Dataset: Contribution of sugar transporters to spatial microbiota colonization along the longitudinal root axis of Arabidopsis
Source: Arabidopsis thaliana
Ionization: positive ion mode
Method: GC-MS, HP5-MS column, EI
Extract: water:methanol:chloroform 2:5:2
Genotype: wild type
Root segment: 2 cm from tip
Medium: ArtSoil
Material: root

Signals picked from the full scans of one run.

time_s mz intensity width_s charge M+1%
729 119.086 4.7e3 2 - -
729 75.105 4.6e3 38 - -
729 63.009 4.1e3 2 - -
729 120.085 2.6e3 2 - -
729 79.123 2.5e3 223 - -
732 217.108 3.5e3 2 - -
733 197.112 6.7e3 2 - -
733 86.043 4.2e3 2 - -
733 89.042 3.4e3 2 - -
733 286.180 2.5e3 2 - -
735 226.129 3.8e3 1 - -
736 117.038 1.1e4 2 - -
736 257.196 5.7e3 2 1 23
736 129.041 3.8e3 2 - -
737 211.004 2.5e3 3 - -
738 217.108 2.6e3 2 - -
739 323.190 5.8e3 2 - -
740 591.184 5.5e3 2 1 49
740 341.021 4.5e3 2 - -
741 326.123 5.7e3 2 1 31
742 399.009 5.4e3 2 1 38
742 359.071 5.1e3 2 - -
742 324.999 4.3e3 2 1 34
742 248.991 3.6e3 1 - -
742 205.054 2.5e3 2 - -
743 415.041 2.1e4 2 1 40
743 326.971 2.0e4 2 1 32
743 384.961 1.1e4 2 1 38
743 207.036 8.8e3 4 1 21
743 268.003 6.7e3 2 - -
743 339.042 5.4e3 2 1 31
743 341.026 5.4e3 2 1 31
743 489.060 5.2e3 2 1 46
743 268.997 4.6e3 2 1 23
743 265.024 4.1e3 2 1 24
743 577.131 3.8e3 2 1 56
743 248.993 3.4e3 2 - -
743 473.030 3.1e3 2 1 49
743 382.979 2.8e3 2 - -
743 69.032 7.8e3 2 - -
743 117.035 3.3e3 3 - -
743 83.015 3.1e3 2 - -
743 205.106 3.0e3 2 - -
743 231.126 6.6e3 2 1 26
743 189.078 4.1e3 2 1 23
746 217.109 6.1e3 3 - -
746 204.102 3.0e3 2 - -
750 307.160 5.9e3 2 1 27
751 217.109 2.0e4 2 - -
751 103.058 5.5e3 5 - -
751 189.078 4.0e3 2 1 23
751 218.110 4.6e3 4 - -
751 117.038 2.9e3 1 - -
751 245.105 1.7e4 2 1 25
751 69.032 5.4e3 2 - -
751 221.086 3.1e3 6 1 25
752 189.084 3.4e3 1 - -
752 231.135 1.0e4 1 - -
752 116.089 9.2e3 2 - -
752 132.085 7.2e3 2 - -
752 116.055 5.5e3 2 - -
752 131.072 3.9e3 1 - -
752 159.086 2.5e3 2 - -
753 74.048 7.3e3 4 - -
753 188.094 6.3e3 2 - -
753 141.085 6.0e3 2 - -
753 147.175 4.3e3 20 1 14
753 73.125 3.6e3 4 - -
753 133.038 3.2e3 2 - -
753 258.122 3.0e3 2 - -
753 100.058 2.8e3 2 - -
753 232.135 2.6e3 2 - -
753 408.204 4.3e3 2 1 42
753 117.074 8.3e3 2 - -
753 305.143 4.0e3 2 1 31
753 246.113 3.5e3 1 - -
753 207.035 3.0e3 5 - -
753 307.159 3.7e3 2 1 30
754 451.082 1.2e4 2 1 33
754 299.074 2.5e3 3 - -
756 141.072 3.1e3 2 - -
756 197.135 1.4e4 2 - -
756 212.158 7.7e3 2 1 17
756 155.088 7.0e3 2 - -
757 174.115 5.8e3 2 1 20
759 197.135 1.4e4 2 1 17
759 155.088 8.8e3 2 - -
759 212.159 7.1e3 2 1 18
759 153.071 3.3e3 2 - -
762 129.041 5.5e3 2 - -
762 133.040 3.9e3 2 - -
762 307.162 1.8e4 2 1 28
762 103.058 1.5e4 2 1 12
762 189.079 9.0e3 2 1 18
762 277.150 5.1e3 2 1 24
762 117.039 4.4e3 2 - -
762 73.125 3.8e3 3 - -
762 205.108 3.1e3 2 - -
762 191.092 2.6e3 1 1 20
762 204.102 4.1e3 2 - -
762 169.105 2.8e3 2 - -
764 83.061 1.4e4 3 - -
764 115.048 3.5e3 2 - -
765 74.047 1.4e4 3 - -
765 275.129 5.7e3 2 1 21
765 230.112 5.6e3 3 - -
765 140.057 5.4e3 3 - -
765 61.012 5.2e3 4 - -
765 72.040 3.8e3 3 - -
765 117.049 2.7e3 4 - -
765 84.046 2.2e4 2 1 9
765 157.087 1.9e4 2 - -
765 116.054 1.4e4 2 - -
765 158.072 1.2e4 2 1 17
765 229.121 1.2e4 2 - -
765 131.075 1.1e4 3 1 15
765 90.074 9.4e3 2 - -
765 230.115 5.7e3 2 - -
765 130.067 5.0e3 11 - -
765 145.093 4.8e3 3 - -
765 220.098 3.7e3 2 - -
765 133.033 3.2e3 2 - -
765 128.087 2.9e3 3 - -
765 258.103 4.5e3 3 1 30
765 128.055 3.5e3 3 - -
765 142.069 3.1e3 2 - -
765 172.103 2.6e3 3 - -
765 139.070 7.0e3 3 - -
766 166.071 3.0e3 2 - -
766 268.085 1.7e4 2 1 29
766 224.095 2.7e3 2 - -
767 277.201 2.1e4 2 1 24
767 221.136 4.7e3 2 1 25
767 261.170 2.5e3 2 1 30
767 292.225 9.5e3 2 1 25
767 129.040 1.5e4 2 - -
767 217.109 6.3e3 2 - -
767 288.124 5.9e3 1 1 19
767 306.154 5.2e3 2 - -
767 101.043 2.7e3 2 - -
767 110.023 5.0e3 2 1 13
767 307.158 2.5e3 2 1 31
768 155.047 1.3e4 2 - -
768 130.036 5.1e3 1 - -
768 275.163 7.3e3 2 - -
768 100.023 2.9e3 6 - -
768 171.096 2.8e3 2 - -
769 322.143 4.5e3 3 - -
770 81.071 3.8e3 2 - -
770 67.055 2.7e3 2 - -
770 95.087 2.7e3 2 - -
770 82.075 2.6e3 2 - -
770 97.102 2.3e4 2 1 11
770 123.119 5.7e3 2 - -
770 69.071 5.5e3 2 - -
770 231.123 4.1e3 2 - -
770 137.134 3.9e3 2 - -
770 109.102 2.7e3 2 - -
770 143.054 2.5e3 2 - -
770 189.079 1.9e4 2 1 18
770 105.074 4.5e3 2 - -
770 129.039 2.7e3 2 - -
770 277.150 2.0e4 2 1 28
770 160.081 2.0e4 2 - -
770 161.086 4.6e3 2 - -
770 89.043 4.5e3 3 - -
770 305.113 4.3e3 2 - -
770 293.146 4.1e3 1 - -
770 274.128 2.5e3 2 - -
771 321.140 1.1e4 2 - -
771 466.199 4.2e3 2 1 40
771 394.188 3.4e3 2 1 40
771 221.088 3.3e3 3 - -
771 299.089 3.2e3 2 - -
771 232.122 4.5e3 2 - -
771 245.106 3.6e3 1 - -
771 345.140 2.6e3 2 1 38
772 309.138 4.1e3 2 1 28
772 174.115 2.7e3 2 - -
773 319.160 3.3e3 1 - -
773 307.159 3.7e3 2 - -
774 272.152 2.9e3 2 - -
774 143.054 1.1e4 2 - -
774 103.057 9.4e3 1 - -
774 81.035 8.4e3 1 - -
774 103.021 8.1e3 1 - -
774 161.065 6.2e3 1 - -
774 143.086 5.9e3 2 - -
774 69.032 5.8e3 1 - -
774 101.035 5.6e3 2 - -
774 142.082 5.1e3 2 - -
774 89.042 3.8e3 2 - -
774 127.055 3.6e3 1 - -
774 169.071 3.0e3 1 - -
774 183.051 2.6e3 1 - -
775 129.073 2.0e4 1 - -
775 117.038 1.5e4 1 1 13
775 129.038 1.5e4 1 - -
775 133.016 1.4e4 1 - -
775 243.124 1.3e4 1 1 27
775 133.048 1.1e4 1 - -
775 171.085 1.1e4 1 1 13
775 143.058 1.1e4 2 - -
775 155.057 8.1e3 2 - -
775 317.145 5.7e3 1 1 32
775 245.109 4.4e3 1 1 27
775 332.169 3.8e3 1 - -
775 113.043 3.7e3 1 - -
775 273.102 2.7e3 1 - -
775 150.053 2.7e3 3 - -
775 220.108 2.6e3 2 - -
775 170.078 2.5e3 1 - -
775 116.031 4.5e3 1 - -
776 100.076 5.5e3 6 - -
777 295.105 8.1e3 2 1 34
777 281.055 7.8e3 2 - -
777 369.125 4.8e3 2 1 40
777 221.087 2.2e4 2 1 20
777 207.035 1.1e4 2 1 25
777 341.021 4.8e3 2 1 35
777 355.071 2.6e3 2 1 35
777 326.973 2.5e3 2 - -
778 157.076 2.8e3 2 - -
778 217.109 1.0e4 2 - -
778 191.094 5.2e3 2 - -
779 156.087 3.6e3 7 - -
779 153.071 4.3e3 6 - -
780 197.134 2.2e4 6 1 19
780 155.087 1.1e4 6 - -
780 212.159 1.0e4 4 1 20
780 141.071 3.9e3 3 - -
780 169.102 3.0e3 2 - -
780 165.071 2.7e3 2 - -
780 152.063 2.7e3 3 - -
782 131.083 2.9e3 2 - -
784 117.073 6.9e3 2 - -
788 100.030 1.6e4 2 - -
788 74.016 1.6e4 2 - -
788 159.069 6.1e3 2 - -
788 114.040 5.9e3 2 - -
788 61.011 4.9e3 3 - -
788 87.023 4.8e3 2 - -
788 93.041 3.5e3 2 - -
788 65.038 2.8e3 2 - -
788 116.052 2.2e4 2 - -
788 91.055 2.1e4 2 1 11
788 153.048 1.3e4 2 - -
788 133.015 1.3e4 2 - -
788 78.034 1.2e4 2 - -
788 63.024 1.2e4 2 - -
788 185.073 1.1e4 2 - -
788 160.078 1.1e4 2 - -
788 143.060 9.6e3 2 - -
788 229.110 8.5e3 2 - -
788 142.058 7.8e3 2 - -
788 144.049 7.5e3 2 - -
788 62.016 7.3e3 2 - -
788 104.057 6.5e3 2 - -
788 90.043 6.1e3 2 - -
788 115.045 6.1e3 2 - -
788 88.028 5.8e3 2 - -
788 99.022 5.4e3 2 - -
788 113.041 4.7e3 2 - -
788 140.052 4.5e3 2 - -
788 64.023 3.9e3 2 - -
788 395.197 3.7e3 2 - -
788 230.112 3.3e3 2 - -
788 161.084 3.0e3 2 - -
788 191.092 2.2e4 2 1 20
788 277.150 2.2e4 2 1 32
788 243.126 2.1e4 2 1 23
788 131.042 1.9e4 2 - -
788 206.110 1.8e4 2 - -
788 203.094 1.4e4 2 - -
788 317.145 1.2e4 2 1 31
788 422.220 8.1e3 2 1 36
788 221.089 7.9e3 2 - -
788 207.106 7.3e3 2 1 17
788 306.153 6.4e3 2 - -
788 145.057 6.0e3 2 - -
788 158.069 5.7e3 2 - -
788 291.131 5.4e3 2 - -
788 150.054 4.5e3 3 - -
788 305.144 4.0e3 2 - -
788 170.069 3.5e3 1 - -
788 132.039 2.9e3 3 - -
788 105.052 2.8e3 2 - -
788 245.119 2.7e3 2 - -
788 133.050 1.8e4 2 - -
788 207.036 4.1e3 3 1 23
788 175.062 4.1e3 1 - -
788 72.040 3.4e3 2 - -
788 81.035 3.3e3 2 - -
788 151.044 3.2e3 3 - -
788 83.054 2.7e3 2 - -
789 174.115 1.1e4 2 - -
793 302.127 6.2e3 2 1 23
793 126.020 2.5e3 6 - -
794 392.179 8.2e3 2 1 34
794 89.043 5.5e3 2 1 11
795 279.051 3.0e3 2 1 28
795 295.086 8.4e3 2 1 26
795 279.054 2.8e3 2 1 30
796 305.145 3.0e3 2 - -
797 217.075 1.4e4 1 - -
797 205.110 7.7e3 2 1 20
797 394.187 4.3e3 2 1 41
797 189.079 2.8e3 3 - -
798 117.038 4.7e3 2 - -
798 116.066 7.0e3 2 - -
798 101.043 5.9e3 2 - -
798 161.101 3.0e3 2 - -
798 117.073 1.4e4 2 - -
800 78.025 7.6e3 164 - -
802 349.172 4.9e3 3 1 33
802 159.084 3.6e3 3 - -
802 259.121 5.7e3 3 1 28
802 69.030 4.1e3 3 - -
802 132.039 2.7e3 2 - -
803 188.096 1.8e4 2 - -
803 100.023 1.6e4 2 - -
803 187.103 7.5e3 1 - -
803 155.052 7.1e3 1 - -
803 198.055 7.1e3 2 - -
803 101.055 6.6e3 1 - -
803 127.029 4.6e3 16 - -
803 71.991 4.0e3 2 - -
803 226.085 3.8e3 2 - -
803 141.039 3.4e3 1 - -
803 174.078 3.4e3 1 - -
803 229.099 3.2e3 1 - -
803 356.155 3.0e3 2 - -
803 242.093 3.0e3 2 - -
803 158.056 2.6e3 1 - -
803 86.009 2.5e3 2 - -
803 73.126 1.6e4 2 - -
803 99.039 1.2e4 2 - -
803 157.064 9.5e3 1 - -
803 84.030 8.0e3 2 - -
803 130.061 6.2e3 1 - -
803 214.087 5.1e3 2 - -
803 102.051 3.4e3 2 - -
803 158.059 2.8e3 2 - -
803 103.059 1.2e4 2 1 14
803 307.160 1.2e4 2 1 30
803 221.087 6.3e3 2 - -
803 219.099 4.5e3 1 - -
803 305.142 4.4e3 2 - -
803 277.149 3.4e3 2 - -
803 347.156 2.9e3 2 - -
803 421.177 2.5e3 2 1 43
804 205.110 1.6e4 2 1 18
804 129.074 1.1e4 4 - -
804 394.188 1.0e4 2 1 38
804 117.039 9.1e3 2 1 13
804 319.159 8.6e3 2 - -
804 393.181 5.9e3 2 - -
804 143.055 4.6e3 2 - -
804 511.227 4.4e3 2 1 54
804 203.094 2.8e3 3 - -
804 257.104 2.7e3 3 - -
804 306.149 2.6e3 2 - -
804 266.084 4.3e3 2 1 29
804 225.055 2.6e3 2 - -
805 315.106 1.8e4 2 1 27
805 445.153 1.3e4 2 1 37
805 370.125 9.9e3 2 1 33
805 387.147 6.4e3 2 1 34
805 341.089 5.9e3 2 - -
805 373.097 4.4e3 2 1 36
805 314.099 4.3e3 2 - -
805 256.075 4.1e3 2 - -
805 328.114 3.4e3 1 - -
805 285.029 2.7e3 2 - -
805 113.043 2.5e3 1 - -
805 370.126 1.0e4 1 1 32
805 211.005 8.0e3 2 - -
805 241.051 4.1e3 2 1 22
805 389.132 3.7e3 2 1 29
806 302.129 1.0e4 2 1 27
806 276.113 3.5e3 2 - -
806 392.178 1.1e4 2 - -
806 139.070 6.4e3 2 - -
806 116.054 5.1e3 2 - -
806 114.074 3.8e3 2 - -
806 245.152 1.9e4 1 - -
806 131.072 8.6e3 1 - -
806 173.112 7.5e3 2 - -
806 229.121 7.1e3 2 - -
806 83.062 4.4e3 2 - -
806 84.045 4.0e3 3 - -
806 348.167 2.6e3 1 - -
807 231.093 1.3e4 2 - -
807 331.154 1.3e4 1 - -
807 159.069 1.1e4 1 1 18
807 215.094 9.5e3 1 - -
807 347.153 8.3e3 1 - -
807 246.111 7.5e3 1 - -
807 230.112 7.2e3 2 - -
807 142.052 6.5e3 1 - -
